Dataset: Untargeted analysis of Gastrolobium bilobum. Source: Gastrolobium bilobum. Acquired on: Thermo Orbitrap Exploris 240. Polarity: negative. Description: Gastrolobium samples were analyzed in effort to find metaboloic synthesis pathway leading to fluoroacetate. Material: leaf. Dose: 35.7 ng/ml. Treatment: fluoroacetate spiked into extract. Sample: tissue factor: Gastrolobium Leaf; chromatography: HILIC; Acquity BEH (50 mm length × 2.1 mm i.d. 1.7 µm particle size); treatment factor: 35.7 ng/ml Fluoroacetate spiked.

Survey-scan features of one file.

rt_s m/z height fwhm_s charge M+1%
13 250.0059 4.0e5 1 - -
13 173.9262 2.8e5 4 - -
13 327.2177 1.9e5 2 - -
13 252.0028 1.4e5 1 - -
13 488.2435 4.8e4 1 - -
13 472.2487 3.6e5 1 1 24
13 211.0612 2.3e5 1 - -
13 271.1915 1.9e5 1 1 20
13 455.2586 1.1e5 1 - -
13 213.1132 9.6e4 1 - -
13 409.2528 9.5e4 1 - -
13 315.0512 9.2e4 1 - -
13 285.2434 8.3e4 1 - -
13 180.0667 6.8e4 1 - -
13 219.9501 5.6e4 1 - -
13 205.0718 5.3e4 1 - -
13 308.1212 1.3e5 1 - -
13 270.2075 1.0e5 1 - -
13 181.0255 4.6e4 1 - -
14 329.2335 4.0e5 1 1 19
14 267.1603 1.9e5 1 - -
14 199.0975 1.8e5 1 - -
14 201.1496 1.4e5 1 - -
14 207.9186 1.2e5 4 - -
14 271.2280 6.9e4 1 - -
14 113.0244 5.1e4 1 - -
14 243.8993 4.8e4 2 - -
14 146.9660 5.6e5 2 - -
14 115.0149 2.3e5 1 - -
14 349.2095 1.9e5 1 - -
14 159.0663 1.5e5 1 - -
14 141.0921 1.3e5 1 - -
14 390.2134 9.2e4 1 - -
14 153.8686 7.9e4 2 - -
14 197.9631 7.0e4 2 - -
14 343.2135 6.0e4 1 - -
14 426.1750 5.7e4 1 - -
14 351.2145 5.6e4 1 - -
14 285.0073 5.0e4 1 - -
14 253.0695 4.8e4 1 - -
